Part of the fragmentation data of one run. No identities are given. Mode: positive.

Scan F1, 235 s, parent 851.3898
140.1405 5
261.0699 5
334.0940 5
339.9579 4
378.6519 5
405.1989 6
419.1580 6
437.1028 5
437.1933 100
438.1959 19
439.1982 4
440.2036 11
459.0318 4
505.1936 5
519.0284 5
626.1085 4
626.5081 4
655.9520 4
698.5344 5
808.0018 20
809.0095 6
848.9689 5

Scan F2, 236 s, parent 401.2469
123.0401 6
148.0931 5
151.0063 5
163.9040 6
166.0338 5
170.0112 5
195.1057 5
207.0424 8
217.0855 7
218.1278 5
223.0401 6
231.1195 6
235.0721 9
274.8919 5
281.0764 7
283.2731 6
293.1273 5
311.0697 15
313.0613 5
321.2366 5
329.1796 5
401.2494 100

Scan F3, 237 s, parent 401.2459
103.0564 5
108.9965 6
123.0437 6
123.8794 7
143.0843 6
166.0463 6
166.0900 6
171.0665 6
207.0473 13
217.0753 8
217.0990 6
222.0605 5
237.0534 5
251.0581 5
271.0493 5
281.0769 18
307.1702 6
311.0691 13
316.1536 6
323.2275 5
399.3072 9
401.2495 100

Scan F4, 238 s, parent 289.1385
107.0460 9
115.0176 9
139.0389 10
146.0321 13
146.0706 13
153.0429 10
159.0750 17
173.0968 14
174.1061 18
175.1064 10
187.0704 20
189.1229 10
192.1041 10
202.0981 11
214.2529 13
241.1195 10
243.1348 23
257.1161 13
266.0974 17
271.1255 10
287.1425 100
289.1395 47

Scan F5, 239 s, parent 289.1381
99.0812 6
109.1004 6
139.0357 9
144.0524 8
159.0764 10
173.0914 12
174.1016 12
187.0760 26
190.0519 6
192.0324 6
201.0864 8
202.1005 7
222.0516 6
240.1737 6
243.1325 13
244.1417 7
257.1139 6
273.2213 8
286.3093 9
287.0950 14
287.1428 100
289.1411 45

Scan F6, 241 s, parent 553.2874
159.0721 7
162.0674 5
173.0947 6
174.1018 9
201.0914 7
202.1002 9
210.1053 5
222.9956 5
233.0169 5
259.0930 5
283.2799 5
287.1415 18
287.2023 6
289.1412 100
290.1420 18
291.1527 8
305.1157 6
307.2155 5
316.1253 5
378.0095 6
387.1022 5
399.2282 5

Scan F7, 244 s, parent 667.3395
135.0795 7
135.1234 8
160.1048 8
162.1332 8
177.0526 10
246.1568 7
277.1767 9
302.0678 8
311.1102 8
313.1072 9
314.2104 7
318.1809 9
343.1446 7
345.1652 100
346.1727 17
364.8163 8
392.0239 8
403.1985 7
404.1201 9
596.2380 7
630.3648 9
665.3888 14

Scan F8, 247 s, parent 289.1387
58.0227 3
98.9525 4
123.0381 4
145.0622 5
157.0611 53
158.0641 5
162.9731 5
165.0861 3
173.0426 4
173.1447 4
174.9464 4
178.9431 3
192.0517 4
199.0728 10
200.0746 4
206.1662 4
222.1168 3
250.1225 3
283.1225 4
287.1437 100
287.3137 6
289.1396 28

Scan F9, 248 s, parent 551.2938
107.0810 8
121.8324 7
157.0599 7
157.0998 6
236.2299 6
247.0475 6
254.1770 5
259.1569 6
265.0824 6
270.1284 5
287.1421 100
288.1446 26
289.1010 6
289.1397 36
303.1133 9
309.1826 6
319.1118 6
376.8883 8
475.1955 7
507.2625 6
509.4972 7
526.9948 7

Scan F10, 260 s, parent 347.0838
119.0846 11
121.1012 9
136.9944 7
147.1124 9
173.1316 6
189.1619 7
203.0264 7
212.1237 6
215.1770 8
217.1960 7
241.0658 6
247.1601 7
263.1579 6
265.1597 20
271.0883 6
271.1304 8
272.1339 6
323.9435 6
329.0931 8
345.0880 45
345.1676 11
347.0858 100

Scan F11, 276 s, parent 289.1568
104.0792 4
123.0811 5
136.0898 5
150.1028 4
159.0762 28
163.9476 5
182.0982 4
192.0682 4
201.0880 10
210.0044 4
220.9341 8
227.1729 7
229.1268 5
231.1312 5
233.9109 4
249.0095 4
271.1696 4
273.2204 5
278.1451 5
287.1423 9
287.1909 6
289.1591 100

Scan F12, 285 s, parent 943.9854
129.0512 8
154.1108 10
220.9320 10
261.1376 8
269.1317 8
297.0012 7
319.1010 8
337.1019 7
366.8337 8
473.1066 9
554.2460 7
555.9246 10
589.0435 8
699.0081 7
790.0363 9
801.9452 8
817.4673 9
842.7876 11
881.5041 7
894.4202 7
914.2173 8
943.9882 100

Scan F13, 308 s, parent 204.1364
81.9033 5
96.0949 6
106.9184 6
108.0862 5
110.0983 5
119.0859 5
120.0868 6
121.1048 6
121.9642 5
124.0633 6
147.1163 7
160.1173 6
170.1180 7
174.0869 7
178.9696 5
180.9812 6
183.0635 5
188.1067 24
189.1138 18
190.1176 9
202.0523 12
204.1373 100

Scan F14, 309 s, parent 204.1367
105.0703 6
114.9716 6
119.0890 7
133.1023 10
135.0517 5
145.0813 5
145.1055 6
147.1170 9
148.0762 6
159.1181 6
161.1332 11
162.9735 18
163.9764 5
174.0868 10
180.9825 17
184.0667 5
188.0653 5
188.1076 9
189.1135 17
190.1173 5
192.0021 5
204.1373 100

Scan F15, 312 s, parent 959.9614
299.2004 6
307.1703 6
311.0190 6
330.9116 7
413.2589 7
419.1297 7
451.0764 6
476.9193 6
529.2115 6
550.7470 8
567.1058 8
584.0022 7
598.2273 8
657.9264 7
658.6770 7
725.8750 7
782.8536 9
813.2622 6
852.9694 8
899.2598 6
905.6448 7
959.9636 100

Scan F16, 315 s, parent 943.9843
151.0356 5
226.9477 6
289.1583 5
319.1080 5
368.7991 6
469.8956 6
502.7541 7
615.9971 8
702.7485 6
714.0094 7
745.6639 9
790.7856 6
798.2070 6
850.1464 6
855.7959 5
863.4396 8
868.9102 6
880.6411 5
884.7445 10
894.6459 5
926.3820 7
943.9923 100

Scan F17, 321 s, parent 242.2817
86.8680 6
88.9597 4
112.0257 8
121.0266 5
127.9953 4
140.1412 5
143.9616 5
149.9638 4
161.1287 6
162.9727 26
164.9702 6
166.8988 5
176.0028 12
180.9842 11
197.0480 5
199.9979 14
209.1256 4
242.2819 100

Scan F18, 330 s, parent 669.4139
149.0317 8
199.0953 10
226.9521 7
232.1031 10
298.1268 8
307.1593 9
330.9292 8
337.1103 15
340.9784 8
395.0831 10
407.0113 9
414.2865 9
422.0881 8
516.8177 9
529.8015 9
558.2865 10
558.8839 8
567.5315 10
607.1672 10
658.2010 8
666.4249 9
669.4165 100

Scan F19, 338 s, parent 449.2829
113.8932 8
159.0837 7
165.0167 7
165.1011 7
196.7740 7
218.1244 7
231.1391 7
243.0903 7
250.9441 7
252.9405 8
293.9199 8
320.1927 7
329.9124 7
340.1151 7
353.9278 7
372.0504 7
384.1079 7
384.1664 10
389.8432 7
425.8906 10
426.4247 9
449.2884 100

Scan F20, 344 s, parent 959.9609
217.1761 8
226.9503 6
261.1628 9
295.1891 7
322.2722 6
325.1439 7
368.9094 8
446.2193 6
523.1025 7
550.8719 7
587.2324 10
649.1844 6
667.3717 8
690.9116 6
727.6654 6
768.8055 8
825.5369 6
826.6752 7
840.7131 6
903.8710 7
910.7107 6
959.9605 100

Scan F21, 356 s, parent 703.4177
178.0892 8
186.0616 9
215.1310 10
219.1044 11
226.9491 15
239.0642 8
255.0847 9
263.1316 8
273.1505 9
295.1003 9
327.2323 8
330.1403 7
337.1744 7
371.2104 10
373.1762 11
377.1890 8
386.0685 7
523.1664 10
533.1230 9
566.9626 9
569.7761 9
703.4245 100

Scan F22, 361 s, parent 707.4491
159.9685 8
199.0839 7
200.9500 8
201.0911 7
218.0863 8
230.1032 7
263.1284 10
275.1555 7
285.9990 7
365.0779 8
416.8706 8
418.1516 8
419.0881 8
425.1723 8
485.9134 7
520.0074 9
577.7942 8
620.8314 11
627.0104 7
636.2433 8
668.7451 7
707.4544 100

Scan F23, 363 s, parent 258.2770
65.0768 3
128.1392 3
131.1028 3
134.1049 3
147.0774 3
166.0742 4
178.9933 3
179.9628 5
192.9321 3
197.9807 3
214.0464 3
214.9120 3
215.1951 3
217.0793 3
219.0955 3
219.1676 4
224.0127 4
229.1110 3
237.8011 3
238.1450 3
256.2980 9
258.2780 100

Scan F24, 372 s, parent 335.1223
100.9979 8
107.9703 7
203.0658 8
210.0906 9
211.0638 6
242.0490 8
244.0409 8
251.0798 8
255.1324 8
257.1071 6
258.2759 11
264.1398 6
274.2155 6
297.0659 8
332.8870 6
333.0805 8
333.1521 8
333.1993 7
335.1241 100

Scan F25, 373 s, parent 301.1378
105.0681 8
111.1175 7
146.0960 8
173.1332 7
174.1052 8
175.1113 7
175.9973 8
180.0786 7
182.0549 9
191.0900 8
199.1851 9
213.0490 9
221.9385 7
237.1265 7
245.0788 8
258.9356 8
264.9134 8
275.2546 8
282.3189 7
299.0824 10
299.1959 78
301.1395 100

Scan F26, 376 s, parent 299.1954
90.9775 2
145.1075 2
147.9526 2
156.9500 2
158.9258 2
159.1154 2
165.1652 2
183.0823 2
187.1111 2
191.0351 2
196.1243 2
202.9893 2
210.9743 2
216.0691 2
239.0675 2
243.0720 2
275.2543 3
279.0716 2
281.0565 2
283.0834 2
297.1790 3
299.1973 100

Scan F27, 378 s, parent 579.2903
119.0846 4
133.0654 5
159.1040 9
189.1228 4
218.1659 5
240.8988 5
244.1437 4
262.1191 5
264.0559 4
299.1982 67
300.1988 19
301.1386 100
302.1416 27
303.2065 6
312.2061 5
312.9203 6
331.1647 5
372.8920 6
377.2048 5
430.9124 4
474.9043 5
516.4922 4

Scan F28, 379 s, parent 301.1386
106.0742 2
109.1211 2
161.0955 2
162.9729 2
170.1201 2
173.1261 2
178.9695 2
197.0423 2
204.1449 2
207.1787 2
210.9049 2
213.0955 2
216.0632 2
220.9303 2
257.2508 2
258.2785 2
259.2689 2
279.1380 2
281.0932 2
299.1591 2
299.1966 36
301.1400 100

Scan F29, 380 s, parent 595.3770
108.0923 9
171.0765 7
186.0854 7
189.0678 6
200.1033 6
252.1466 7
266.8701 7
301.1282 7
316.2005 11
319.1536 9
323.1373 6
366.8138 7
367.2866 7
378.0280 7
429.8466 6
438.8218 6
503.0433 9
509.2683 10
592.4310 8
592.5370 7
593.3391 7
595.3789 100

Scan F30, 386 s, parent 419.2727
133.0973 9
145.0978 11
171.1077 7
222.0392 10
248.0363 7
323.1587 6
347.1612 7
348.1899 6
348.9136 6
350.9015 6
397.1543 7
417.1793 7
419.2761 100

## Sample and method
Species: Cyanobacteria
MS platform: maXis
Preparation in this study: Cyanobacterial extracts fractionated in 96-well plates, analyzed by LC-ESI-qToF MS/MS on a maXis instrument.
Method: LC-ESI-qToF MS/MS, maXis
Title: Cyanobacteria
MassIVE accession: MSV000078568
